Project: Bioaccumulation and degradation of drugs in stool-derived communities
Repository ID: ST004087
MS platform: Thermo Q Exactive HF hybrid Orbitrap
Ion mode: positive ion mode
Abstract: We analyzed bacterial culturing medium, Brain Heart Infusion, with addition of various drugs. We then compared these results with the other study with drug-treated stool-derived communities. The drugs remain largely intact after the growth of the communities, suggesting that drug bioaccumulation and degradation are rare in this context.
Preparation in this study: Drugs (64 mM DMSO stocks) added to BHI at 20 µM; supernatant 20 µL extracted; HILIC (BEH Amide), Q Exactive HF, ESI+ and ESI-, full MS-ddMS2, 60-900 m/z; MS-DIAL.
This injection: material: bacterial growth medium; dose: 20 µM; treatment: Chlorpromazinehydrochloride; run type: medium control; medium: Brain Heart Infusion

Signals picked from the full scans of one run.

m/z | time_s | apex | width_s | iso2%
254.1234 | 102 | 1.8e6 | 4 | -
237.0967 | 102 | 7.7e5 | 4 | -
302.1136 | 102 | 7.5e5 | 3 | -
259.0790 | 102 | 7.2e5 | 2 | -
566.0925 | 102 | 6.5e5 | 2 | -
161.1074 | 102 | 6.1e5 | 3 | -
163.0602 | 102 | 5.6e5 | 3 | -
346.1872 | 102 | 4.6e5 | 6 | -
101.0343 | 102 | 3.7e5 | 2 | -
134.0714 | 102 | 3.6e5 | 4 | -
451.1608 | 102 | 3.5e5 | 2 | -
284.1394 | 103 | 1.7e6 | 6 | -
458.0620 | 103 | 1.3e6 | 2 | -
301.1368 | 103 | 8.9e5 | 8 | -
297.1455 | 103 | 5.1e5 | 2 | -
152.0707 | 103 | 4.6e5 | 4 | -
324.2280 | 103 | 3.3e5 | 4 | -
182.1037 | 103 | 3.3e5 | 4 | -
95.0607 | 103 | 4.1e6 | 1 | -
368.0288 | 103 | 2.5e6 | 7 | -
274.2742 | 103 | 4.9e5 | 12 | -
145.0608 | 103 | 4.8e5 | 3 | -
186.1488 | 103 | 3.8e5 | 7 | -
67.0264 | 103 | 3.9e6 | 5 | -
363.0499 | 103 | 2.0e6 | 7 | -
467.1997 | 103 | 1.1e6 | 4 | -
350.1560 | 103 | 8.4e5 | 3 | -
144.1132 | 103 | 6.3e5 | 6 | -
332.1386 | 103 | 5.3e5 | 2 | -
370.0291 | 103 | 4.7e5 | 3 | -
128.1072 | 104 | 3.1e6 | 5 | -
216.0855 | 104 | 2.0e6 | 34 | -
589.1202 | 104 | 1.5e6 | 4 | -
136.0757 | 104 | 1.1e6 | 4 | -
319.1615 | 104 | 8.7e5 | 2 | -
67.2761 | 104 | 6.6e5 | 5 | -
163.0866 | 104 | 5.9e5 | 5 | -
139.1231 | 104 | 5.3e5 | 4 | -
156.1383 | 104 | 3.8e5 | 9 | -
114.4085 | 104 | 1.6e6 | 2 | -
113.7258 | 104 | 1.6e6 | 2 | -
266.8780 | 104 | 7.6e5 | 3 | -
136.0217 | 104 | 4.6e5 | 8 | -
116.1435 | 105 | 2.3e6 | 18 | -
160.1081 | 105 | 2.1e6 | 3 | -
313.1619 | 105 | 1.2e6 | 4 | -
201.0870 | 105 | 1.1e6 | 4 | -
186.1238 | 105 | 1.1e6 | 4 | -
229.0973 | 105 | 1.1e6 | 7 | -
296.0329 | 105 | 9.7e5 | 5 | -
195.1606 | 105 | 9.6e5 | 3 | -
245.1285 | 105 | 9.0e5 | 5 | -
202.1227 | 105 | 7.1e5 | 6 | -
322.0239 | 105 | 4.4e5 | 4 | -
265.1911 | 105 | 3.8e5 | 4 | -
268.1316 | 105 | 1.2e6 | 3 | -
141.0006 | 105 | 9.7e5 | 24 | -
213.0869 | 105 | 9.3e5 | 5 | -
635.1623 | 105 | 9.2e5 | 2 | -
124.0757 | 105 | 6.4e5 | 4 | -
309.2284 | 105 | 5.3e5 | 3 | -
130.1591 | 105 | 5.1e5 | 9 | -
67.2771 | 105 | 4.5e5 | 5 | -
110.0203 | 105 | 3.9e6 | 12 | -
230.1442 | 105 | 3.7e6 | 3 | -
522.1034 | 105 | 1.8e6 | 3 | -
136.0482 | 105 | 1.0e6 | 5 | -
255.0175 | 105 | 7.9e5 | 4 | -
100.1124 | 106 | 1.6e6 | 5 | -
435.0825 | 106 | 1.9e6 | 4 | -
158.0271 | 106 | 1.3e6 | 23 | -
104.0697 | 106 | 1.3e6 | 5 | -
347.1426 | 106 | 1.2e6 | 4 | -
440.1090 | 106 | 1.1e6 | 2 | -
269.1861 | 106 | 8.8e5 | 4 | -
327.0499 | 106 | 8.2e5 | 4 | -
89.1158 | 106 | 6.9e5 | 14 | -
193.0644 | 106 | 4.6e5 | 3 | -
199.1554 | 106 | 4.3e5 | 2 | -
114.0589 | 107 | 3.7e6 | 4 | -
102.0916 | 107 | 3.0e6 | 5 | -
261.1446 | 107 | 1.1e6 | 5 | -
197.1396 | 107 | 6.5e5 | 2 | -
180.1019 | 107 | 6.4e5 | 2 | -
227.1040 | 107 | 5.3e5 | 2 | -
150.0584 | 107 | 5.2e5 | 4 | -
100.0874 | 107 | 4.9e5 | 4 | -
104.0995 | 107 | 2.6e6 | 3 | -
98.5124 | 107 | 2.5e6 | 17 | -
91.0547 | 107 | 4.9e5 | 10 | -
89.0424 | 107 | 4.1e6 | 3 | -
292.1292 | 107 | 1.1e6 | 3 | -
106.0689 | 108 | 3.6e6 | 3 | -
114.0913 | 108 | 1.3e6 | 6 | -
170.1288 | 108 | 9.2e5 | 3 | -
127.0868 | 108 | 8.5e5 | 3 | -
246.1698 | 108 | 6.8e5 | 3 | -
104.4056 | 108 | 3.6e6 | 4 | -
103.8099 | 108 | 3.2e6 | 4 | -
312.1917 | 108 | 2.1e6 | 3 | -
